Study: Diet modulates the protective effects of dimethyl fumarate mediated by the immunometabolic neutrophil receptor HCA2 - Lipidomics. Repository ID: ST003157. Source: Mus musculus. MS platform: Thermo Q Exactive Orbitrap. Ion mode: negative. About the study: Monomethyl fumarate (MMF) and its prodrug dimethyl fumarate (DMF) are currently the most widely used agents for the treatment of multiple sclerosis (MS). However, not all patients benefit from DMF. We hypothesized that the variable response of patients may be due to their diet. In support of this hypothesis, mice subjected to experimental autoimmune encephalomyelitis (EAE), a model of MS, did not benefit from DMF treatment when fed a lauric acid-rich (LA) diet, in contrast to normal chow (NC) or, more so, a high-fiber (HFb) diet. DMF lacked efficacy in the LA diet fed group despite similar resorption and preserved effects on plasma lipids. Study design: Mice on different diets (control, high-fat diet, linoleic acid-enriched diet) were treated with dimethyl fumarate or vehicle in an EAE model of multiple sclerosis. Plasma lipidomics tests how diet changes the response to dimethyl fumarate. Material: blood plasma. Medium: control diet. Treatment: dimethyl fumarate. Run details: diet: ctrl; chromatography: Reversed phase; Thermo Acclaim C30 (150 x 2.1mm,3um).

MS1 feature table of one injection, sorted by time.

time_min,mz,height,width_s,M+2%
1.70,501.322,2.7e5,11,-
1.70,431.220,2.1e5,11,-
1.70,761.355,1.9e5,12,-
1.70,1010.095,1.2e5,15,-
1.70,1016.107,9.5e4,24,-
1.70,696.020,9.2e4,31,-
1.70,740.996,8.0e4,28,-
1.72,293.176,3.1e5,18,-
1.72,309.171,1.4e5,11,-
1.72,491.338,1.1e5,12,-
1.72,1026.062,7.3e4,24,-
1.72,329.152,5.9e4,11,-
1.76,311.223,2.4e5,22,-
1.76,349.238,9.3e4,9,-
1.76,281.176,8.6e4,15,-
1.76,688.998,7.9e4,38,-
1.76,1045.112,6.5e4,15,-
1.76,449.327,5.5e4,26,-
1.76,606.160,5.1e4,10,-
1.79,263.165,1.9e5,15,-
1.79,420.218,1.5e5,10,-
1.79,329.039,1.0e5,21,-
1.79,254.122,6.6e4,9,-
1.79,695.134,6.5e4,8,-
1.79,1063.007,5.7e4,28,-
1.79,340.000,4.0e4,26,-
1.81,680.050,1.6e5,37,-
1.81,583.256,1.3e5,21,-
1.81,471.311,1.2e5,12,-
1.81,693.137,8.9e4,8,-
1.81,1099.030,6.4e4,15,-
1.81,1084.989,5.6e4,26,-
1.81,539.305,5.0e4,10,-
1.83,445.296,7.9e4,11,-
1.83,729.113,6.4e4,10,-
1.83,478.199,6.4e4,6,-
1.86,313.238,4.4e5,24,-
1.86,316.044,1.6e5,45,-
1.86,994.123,9.0e4,26,-
1.86,343.062,6.7e4,10,-
1.86,1106.972,4.5e4,18,-
1.86,682.059,4.1e4,21,-
1.86,305.031,3.9e4,10,-
1.86,321.171,3.9e4,17,-
1.89,485.327,1.8e5,13,-
1.89,391.285,1.1e5,13,-
1.89,343.978,8.2e4,10,-
1.89,425.017,6.6e4,30,-
1.89,1025.055,6.2e4,33,-
1.89,1091.000,5.2e4,14,-
1.92,283.191,1.3e5,14,-
1.92,321.147,7.1e4,25,-
1.92,721.012,5.7e4,19,-
1.92,787.136,4.8e4,11,-
1.92,697.024,4.7e4,25,-
1.92,368.984,4.6e4,32,-
1.92,685.289,4.3e4,15,-
1.94,277.181,1.8e5,11,-
1.94,403.065,1.4e5,10,-
1.94,655.443,9.1e4,23,-
1.94,687.319,8.1e4,8,-
1.94,295.191,7.8e4,13,-
1.94,335.186,6.3e4,11,-
1.94,1047.037,6.3e4,21,-
1.94,315.137,5.3e4,6,-
1.94,727.024,4.2e4,22,-
1.94,764.980,3.8e4,9,-
1.94,275.165,3.8e4,11,-
2.00,702.033,1.1e5,35,-
2.00,785.139,7.4e4,13,-
2.00,617.274,6.2e4,9,-
2.00,651.183,5.4e4,8,-
2.00,1069.016,5.0e4,18,-
2.00,321.207,4.9e4,13,-
2.00,748.012,4.3e4,18,-
2.03,297.153,3.8e5,14,-
2.03,457.332,2.6e5,12,-
2.03,377.270,4.7e4,9,-
2.05,387.034,4.2e4,16,-
2.07,309.207,7.1e4,21,-
2.07,469.296,6.4e4,14,-
2.07,521.045,5.7e4,7,-
2.07,486.987,5.5e4,30,-
2.10,485.069,2.7e5,13,-
2.10,710.980,1.2e5,46,-
2.10,536.299,1.1e5,11,-
2.10,351.181,6.1e4,6,-
2.10,525.321,6.0e4,21,-
2.12,389.270,9.6e4,12,-
2.12,285.207,8.5e4,15,-
2.12,778.967,4.2e4,16,-
2.16,610.315,2.0e5,11,-
2.16,550.294,1.0e5,15,-
2.16,269.088,6.4e4,41,-
2.16,547.958,4.7e4,32,-
2.16,892.333,3.9e4,7,-
2.19,315.254,3.5e5,12,-
2.19,654.304,1.7e5,9,-
2.19,483.312,1.6e5,12,-
2.19,630.341,6.9e4,9,-
